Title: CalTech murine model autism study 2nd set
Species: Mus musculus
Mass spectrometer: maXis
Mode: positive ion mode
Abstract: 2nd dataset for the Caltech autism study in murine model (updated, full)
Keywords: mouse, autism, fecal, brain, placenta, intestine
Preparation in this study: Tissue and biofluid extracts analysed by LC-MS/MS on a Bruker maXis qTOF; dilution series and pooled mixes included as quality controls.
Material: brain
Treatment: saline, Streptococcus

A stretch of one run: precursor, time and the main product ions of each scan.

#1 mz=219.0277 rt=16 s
219.026 100
84.084 19
144.099 17
156.885 10
129.138 6
158.886 5
151.946 5

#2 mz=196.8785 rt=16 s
196.877 100
139.015 17
112.899 9
151.951 9
112.886 7

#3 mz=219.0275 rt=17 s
219.027 100
156.885 27
84.041 12
149.994 11
182.903 10
180.907 9
114.894 9
157.891 9
104.108 8
128.031 8
160.999 8

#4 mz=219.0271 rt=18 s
219.030 100
85.029 39
144.102 39
161.000 32
156.886 29
90.058 27
114.065 26
160.967 23
159.100 22
155.118 21
88.078 19
182.901 19
150.977 18
201.115 17
158.922 15
200.106 15
84.083 15
201.088 12

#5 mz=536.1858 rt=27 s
268.106 100
136.063 56
137.047 47
269.099 10
138.048 3
270.102 2

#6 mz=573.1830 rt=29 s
137.047 100
268.106 96
136.063 67
269.093 30
138.048 7
270.091 4
307.043 3

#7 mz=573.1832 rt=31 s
268.106 100
137.048 95
136.063 47
269.091 31
138.047 5
270.088 4
268.064 2
270.112 2
307.044 2

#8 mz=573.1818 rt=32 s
268.107 100
137.047 99
136.063 58
269.091 41
138.052 9
307.046 5
152.056 3
284.099 3
524.061 3
175.008 3
308.045 3
307.103 2
174.038 2
371.168 2

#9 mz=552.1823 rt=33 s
152.058 100
284.101 56
268.105 15
137.047 7
136.064 7
285.104 7
153.059 4
269.090 3
422.101 2
329.046 2

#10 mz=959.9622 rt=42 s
959.964 100
355.912 14
941.676 13
734.110 11
902.042 11
747.917 10
299.121 10
561.347 10
595.993 10
462.885 10
850.071 10
337.102 9
552.680 9
921.950 9
167.052 8
307.048 8
433.911 8
863.093 8
922.003 8
957.998 8
272.052 8
524.874 8

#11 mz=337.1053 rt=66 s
337.106 100
297.924 13
232.949 10
183.997 10
189.009 10
335.221 10
129.100 9
231.924 9
297.949 9
310.087 9
182.054 8
237.128 8
335.152 8
239.014 8
204.893 7
187.053 7
204.982 7
266.906 7
272.010 7
335.014 7
216.985 6
132.952 6

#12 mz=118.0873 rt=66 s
118.087 100
118.382 15

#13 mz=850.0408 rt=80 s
808.001 100
850.041 25
675.969 12
809.004 11
543.953 10
660.933 7
336.043 7
526.166 7
721.414 6
185.959 6
673.333 6
281.058 6
328.972 6
467.921 6
246.925 5
319.938 5
664.351 5
183.955 5
521.015 5
677.881 5
546.332 5
553.998 4

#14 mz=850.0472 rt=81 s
807.997 100
809.000 39
807.936 14
708.391 13
810.016 13
650.908 12
563.948 12
245.942 11
701.372 10
178.077 10
670.467 9
695.002 9
807.848 9
240.089 9
243.102 9
732.040 9
678.968 9
819.693 9
471.969 8
597.392 8
247.992 8
359.936 8

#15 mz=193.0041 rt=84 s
193.004 100
128.987 29
174.998 23
183.022 23
135.004 19
163.972 17
165.008 17
174.025 17
146.031 17
174.045 14
135.890 14
164.983 14
181.956 12
175.121 11
161.065 11
115.016 10
146.008 10
166.980 10
84.961 9
136.064 9
132.948 9
132.012 8

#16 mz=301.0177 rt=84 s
221.058 100
223.056 40
186.090 37
185.081 23
136.058 15
110.069 14
258.073 14
153.077 13
173.968 13
146.961 12
85.031 11
133.101 11
167.016 11
169.014 11
177.022 11
134.074 11
204.035 11
232.111 11
235.043 11
267.892 10
174.030 10
229.064 10

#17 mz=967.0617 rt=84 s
922.013 100
923.007 24
921.934 13
924.022 8
740.883 7
551.469 6
849.338 6
921.740 6
113.023 5
341.942 5
559.661 5
925.025 5
672.960 5
837.601 5
361.235 5
441.108 5
676.818 5
677.966 5
304.124 5
858.624 5
682.010 4
578.846 4

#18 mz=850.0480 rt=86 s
808.003 100
563.977 13
808.982 12
136.064 10
809.990 10
675.976 10
247.996 9
611.304 8
710.501 8
691.925 8
442.975 7
348.966 6
571.821 6
129.960 6
223.061 6
309.041 6
523.955 6
808.571 6
413.907 5
677.986 5
717.824 5
292.113 5

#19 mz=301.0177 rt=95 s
221.061 100
186.091 45
223.058 19
301.016 18
222.062 17
185.085 15
204.033 15
136.062 9
241.150 6
129.103 5
187.103 4
84.081 4
184.076 4
159.079 4
165.022 4
170.067 4
169.066 3
110.075 3
222.198 3
224.062 3
261.120 3
299.163 3

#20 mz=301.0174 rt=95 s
221.060 100
186.090 53
301.018 32
223.056 26
185.082 19
222.064 18
129.104 8
187.090 8
219.046 7
299.162 6
136.064 5
204.036 4
220.033 4
84.078 4
169.061 3
220.878 3
168.053 3
188.098 3
159.073 3
163.043 3
120.080 3
102.061 3

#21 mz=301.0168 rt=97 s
221.061 100
301.017 31
186.091 30
223.059 22
222.069 15
204.032 12
185.084 11
187.107 10
184.078 6
129.105 5
130.051 5
120.079 5
108.070 5
219.031 4
192.054 4
136.067 4
198.106 3
78.952 3
86.098 3
129.056 3
224.054 3
206.027 3

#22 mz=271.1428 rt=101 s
271.141 100
253.133 20
201.057 18
269.151 15
86.102 14
87.044 14
259.141 14
211.146 13
183.122 12
243.047 11
140.075 11
156.062 11
218.124 11
125.071 10
226.149 10
252.143 10
220.046 10
255.159 10
130.052 10
159.135 10
183.156 10
228.115 10

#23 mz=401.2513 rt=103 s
401.252 100
175.120 20
86.098 13
271.179 7
223.158 3
399.229 3
399.170 3
158.093 3
227.141 3
156.115 3
129.103 2
381.159 2
116.069 2
224.165 2
115.085 2
382.697 2
237.139 2
157.132 2
169.097 2
327.155 2
327.213 2
110.073 2

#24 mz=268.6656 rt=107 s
253.130 100
156.079 82
235.122 41
143.120 28
171.113 25
267.142 24
110.071 22
236.126 21
254.134 20
120.081 15
147.114 14
86.097 14
157.078 14
232.119 12
136.061 12
229.112 11
255.153 11
172.117 11
206.109 10
225.132 10
158.082 10
255.129 10

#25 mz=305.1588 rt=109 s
305.158 100
188.075 23
301.185 15
130.049 14
192.106 14
84.043 13
201.122 13
189.073 12
218.140 12
288.073 11
173.121 11
175.949 11
214.091 10
102.058 10
132.103 10
188.044 9
268.023 9
197.945 9
127.035 8
165.071 8
232.114 8
301.083 8

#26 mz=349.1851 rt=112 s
349.184 100
157.099 14
347.158 10
181.086 9
175.124 9
299.160 8
215.140 8
187.113 8
263.141 8
188.110 7
268.104 7
209.092 7
336.914 7
110.080 7
120.082 6
134.083 6
120.067 6
276.154 6
76.040 6
85.039 6
211.090 6
179.034 6

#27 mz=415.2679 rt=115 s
415.264 100
86.098 54
143.120 22
247.129 20
185.091 19
413.205 19
171.113 16
298.183 15
413.253 15
284.197 13
246.124 12
157.102 11
120.081 11
185.109 11
189.133 11
215.145 11
227.106 10
84.044 10
158.116 10
207.116 10
342.181 9
411.652 8

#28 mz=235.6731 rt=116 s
86.097 100
129.104 28
226.156 18
234.095 15
87.100 14
234.040 6
152.037 6
201.110 6
136.054 6
217.084 5
130.081 5
218.136 5
84.084 5
166.087 5
169.124 5
174.056 4
206.999 4
217.129 4
136.079 4
178.004 4

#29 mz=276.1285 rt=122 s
276.130 100
233.132 12
212.115 11
139.112 7
232.123 6
109.105 6
230.120 5
218.147 5
137.089 5
112.078 5
193.072 5
215.055 5
151.055 4
199.049 4
254.080 4
184.100 4
102.983 4
128.074 4
86.100 4
227.085 4
242.122 4
127.009 4

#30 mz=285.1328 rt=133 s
285.132 100
156.011 16
238.159 14
183.096 4
188.976 4
256.115 4
263.081 4
182.097 4
225.022 4
239.163 4
88.059 4
175.996 4
198.110 4
152.060 3
281.017 3
275.057 3
108.046 3
155.078 3
109.101 3
120.082 3
192.151 3
104.052 3

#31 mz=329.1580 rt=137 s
329.159 100
327.102 9
149.056 7
313.166 5
307.103 5
280.856 5
231.062 5
263.011 5
147.051 5
109.103 4
138.102 4
286.077 4
195.097 4
118.921 4
270.195 4
311.143 4
178.994 4
192.017 4
134.010 3
245.041 3
247.967 3
275.092 3

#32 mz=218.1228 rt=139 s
218.122 100
201.095 17
172.113 7
76.023 4
114.125 4
146.066 4
105.038 3
213.122 3
88.041 3
103.052 3
97.099 3
141.093 3
164.033 3
105.001 2
135.874 2
93.071 2
143.080 2
176.030 2
99.030 2
199.187 2
87.025 2
199.152 2

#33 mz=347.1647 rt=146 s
347.167 100
244.139 11
186.154 8
212.113 8
195.084 5
154.128 4
144.014 4
119.084 4
184.136 3
196.093 3
102.045 3
330.139 3
137.102 3
155.094 3
329.173 3
76.015 2
166.122 2
215.143 2
97.012 2
135.082 2
245.158 2
245.144 2

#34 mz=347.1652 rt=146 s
347.167 100
244.139 18
154.122 11
212.109 10
137.100 7
144.011 6
116.018 5
135.082 5
167.020 4
309.168 4
287.983 4
196.085 4
212.934 3
112.042 3
76.021 3
211.040 3
175.092 3
256.142 3
169.065 3
319.182 3
242.961 3
285.149 3

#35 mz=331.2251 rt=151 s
331.228 100
184.061 57
149.058 32
329.203 18
130.054 16
142.052 15
329.287 13
185.069 12
282.126 11
173.081 11
207.130 10
287.135 10
295.069 9
96.049 9
229.131 9
136.081 8
224.117 8
193.230 8
219.174 8
114.052 8
205.019 8
281.144 8

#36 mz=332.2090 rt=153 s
332.208 100
149.061 40
160.004 38
142.049 30
220.031 26
145.095 24
153.007 19
114.062 18
224.742 18
219.103 17
228.180 17
143.081 15
326.054 15
330.168 15
97.103 14
126.091 14
184.071 14
261.002 14
181.046 14
315.117 14
142.081 13
243.938 13

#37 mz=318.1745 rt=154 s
318.177 100
240.142 27
182.154 16
286.149 9
223.115 8
258.158 7
86.988 6
301.163 6
259.151 5
298.121 5
187.130 5
274.095 5
228.123 5
156.085 4
233.973 4
151.111 4
204.091 4
254.046 4
288.147 4
89.064 3
164.104 3
258.062 3

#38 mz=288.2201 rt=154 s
288.216 100
176.096 24
140.073 20
98.065 20
116.069 19
171.016 9
258.984 9
142.019 8
177.096 8
230.994 8
83.058 7
138.005 7
87.013 6
158.052 6
232.805 6
283.002 6
85.082 6
160.080 6
285.162 6
176.065 6
233.157 6
236.140 6

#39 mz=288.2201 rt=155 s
288.219 100
176.097 42
116.070 15
170.937 14
183.118 13
83.050 13
98.060 12
201.039 12
174.102 12
257.959 12
99.042 11
119.085 11
232.210 11
266.125 11
177.089 10
203.000 10
272.102 10
286.224 10
86.057 10
187.087 9
214.959 9
278.715 9

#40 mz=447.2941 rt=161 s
447.293 100
445.223 23
149.059 5
332.676 4
431.218 4
352.123 4
123.122 3
129.069 3
445.273 3
340.156 3
119.087 3
297.144 3
354.678 3
81.035 3
115.960 3
444.716 3
240.133 2
277.061 2
386.194 2
121.066 2
263.161 2
111.045 2

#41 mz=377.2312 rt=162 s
377.230 100
375.104 20
119.086 17
150.929 16
195.120 14
187.083 13
207.090 13
306.895 13
168.092 12
262.967 11
295.186 11
186.099 11
188.919 11
191.027 11
308.983 10
157.106 10
191.116 10
201.008 10
329.135 10
124.075 9
224.075 9
343.228 9

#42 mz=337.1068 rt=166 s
337.107 100
233.157 30
335.211 18
121.087 17
283.175 13
317.210 12
254.216 12
202.053 11
137.099 11
230.148 10
299.051 10
304.097 10
331.237 10
170.922 10
169.102 10
215.171 10
147.088 9
163.133 9
166.088 9
234.158 9
109.064 9
176.119 8

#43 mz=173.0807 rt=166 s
173.082 100
150.015 41
146.037 13
148.982 13
116.042 10
153.959 10
165.082 9
147.064 7
131.928 6
139.002 6
132.007 5
149.942 5

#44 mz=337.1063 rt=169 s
337.101 100
335.220 30
191.138 25
318.217 22
335.161 21
233.156 15
98.975 14
209.040 14
256.211 14
322.173 14
302.791 13
81.070 12
91.058 12
99.041 12
287.009 12
179.120 12
282.086 12
133.096 11
278.055 11
173.098 11
187.111 11
335.260 11

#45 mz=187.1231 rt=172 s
187.124 100
173.118 14
165.075 14
127.095 12
158.087 11
183.019 10
131.972 9
146.996 9
168.075 8
163.117 7
174.117 7
154.058 7
144.071 6
163.968 6
165.009 6
105.071 5
136.998 5

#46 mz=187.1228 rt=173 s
187.126 100
173.118 20
149.037 18
163.120 12
127.071 11
181.128 11
85.100 11
182.130 9
119.977 8
118.968 8
173.100 8
137.010 7
155.095 6
183.015 6
149.982 6
175.121 6

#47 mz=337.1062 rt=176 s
337.107 100
279.093 42
219.057 15
221.116 15
315.975 14
139.039 11
279.191 11
279.041 10
88.011 10
335.222 10
145.099 9
147.119 9
144.071 9
162.024 9
264.170 9
298.313 9
144.087 9
171.002 9
207.111 9
287.174 9
165.996 8
215.112 8

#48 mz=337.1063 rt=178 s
337.107 100
219.016 12
335.217 11
123.080 10
272.165 10
147.089 10
193.162 10
181.986 9
319.154 9
147.121 8
173.137 8
156.070 8
228.986 7
326.988 7
190.044 7
203.107 7
227.163 7
265.281 7
301.144 7
316.994 7
155.085 7
174.998 7

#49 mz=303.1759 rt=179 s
303.175 100
200.150 68
142.161 13
116.015 11
286.153 11
216.143 9
183.122 8
270.302 6
183.975 6
200.091 6
201.150 5
183.023 5
189.107 5
80.944 5
284.149 5
135.076 5
168.064 5
221.044 5
239.048 5
275.954 5
144.011 4
215.995 4

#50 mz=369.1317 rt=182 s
369.133 100
270.287 26
117.069 24
171.101 17
279.125 17
115.049 16
172.123 16
226.819 15
367.296 15
185.999 14
367.243 14
143.089 13
169.112 13
283.026 13
160.048 13
199.111 13
260.031 13
191.111 12
205.097 12
300.921 12
342.013 12
308.276 12

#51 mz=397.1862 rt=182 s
397.182 100
328.943 11
281.229 10
395.207 10
246.960 9
306.062 8
365.388 8
109.099 7
377.017 7
246.991 7
117.069 7
313.670 7
356.994 6
324.005 6
320.998 6
85.106 6
177.011 6
363.159 6
93.072 5
299.159 5
337.119 5
380.261 5

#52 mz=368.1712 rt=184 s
368.168 100
247.146 15
131.085 12
117.072 9
128.063 9
304.211 9
134.026 9
145.089 8
366.192 8
88.021 7
161.048 7
266.167 7
268.170 7
117.090 7
147.029 7
155.086 7
232.057 7
195.100 7
243.025 7
320.045 7
305.123 7
336.152 7

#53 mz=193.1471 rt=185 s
83.074 100
82.065 48
135.046 35
84.083 29
138.138 13
114.095 13
157.082 11
138.071 8
174.019 8
174.068 8
151.064 7
163.091 7
165.982 7
142.069 6
169.054 6
183.025 6
137.047 6
161.017 5
160.029 5

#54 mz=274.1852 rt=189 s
274.184 100
88.025 16
134.070 14
253.101 12
185.135 11
251.068 11
228.179 11
97.104 9
257.167 9
135.082 9
258.133 9
83.084 9
203.021 9
97.065 8
90.036 8
95.088 8
170.194 8
253.315 8
268.095 8
156.075 7
133.066 7
183.192 7

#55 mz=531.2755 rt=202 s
119.086 100
531.276 31
263.130 13
133.066 11
120.091 10
397.204 7
135.081 5
411.183 4
118.088 3
307.119 3

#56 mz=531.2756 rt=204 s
119.086 100
531.275 21
133.065 15
263.130 11
120.089 9
135.082 6
118.088 5
437.190 5
397.202 5
411.184 4
398.207 3
107.088 3
129.058 3
264.131 2
115.055 2
307.125 2
111.040 2

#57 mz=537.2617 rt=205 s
123.056 100
119.087 89
415.212 74
135.082 38
416.217 21
281.137 8
120.092 8
147.069 6
437.197 6
417.210 6
124.062 5
91.055 4
434.174 4
129.059 4
133.067 4
85.029 3
120.066 3
534.318 3
415.128 3
437.153 3
361.277 3
136.085 3

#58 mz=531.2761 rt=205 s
119.086 100
531.273 21
133.065 19
118.087 14
263.129 14
437.193 10
120.088 10
307.118 5
135.084 5
415.208 5
95.050 5
411.188 4
236.089 3
529.340 3
185.102 3
397.199 3
520.540 3
140.051 3
434.183 3
95.083 3
145.098 3
107.086 3

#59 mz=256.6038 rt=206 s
135.083 100
236.089 31
178.057 25
132.960 24
199.068 19
169.051 17
217.098 15
180.144 12
209.018 12
225.019 12
213.117 12
139.035 11
254.099 11
91.056 10
105.074 10
244.072 10
116.973 9
190.066 9
243.037 9
102.028 9
251.032 9
255.080 9

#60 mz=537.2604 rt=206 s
123.057 100
119.086 92
415.212 72
135.083 47
416.216 30
281.146 18
129.056 12
124.061 10
417.222 8
507.504 8
389.333 7
295.120 6
125.065 6
133.067 6
488.003 6
282.147 5
111.047 5
356.102 5
377.213 5
273.991 4
517.180 4
248.956 4

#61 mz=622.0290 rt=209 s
622.031 100
540.002 13
331.963 6
415.970 3
558.008 3
333.963 3
245.997 3
477.997 3
471.186 3
310.180 3
245.939 3
424.514 3
247.936 3
287.946 3
470.870 3
455.991 2
183.007 2
475.992 2
147.997 2
437.196 2
523.002 2
559.166 2

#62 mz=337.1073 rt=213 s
337.109 100
291.149 19
80.952 14
161.016 13
310.962 13
292.242 12
242.999 12
316.192 12
303.091 12
222.019 11
249.069 11
270.039 11
285.997 11
317.212 11
328.183 10
210.960 9
245.108 9
303.235 9
314.994 9
129.047 9
248.997 9
286.182 9

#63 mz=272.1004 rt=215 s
139.035 100
135.080 92
205.065 64
167.019 55
206.081 46
236.095 45
227.108 42
117.020 41
163.143 39
131.000 36
120.092 34
141.033 33
219.018 30
149.140 27
237.072 26
158.999 25
188.962 25
191.024 25
201.082 24
217.044 23
225.738 23
203.024 22
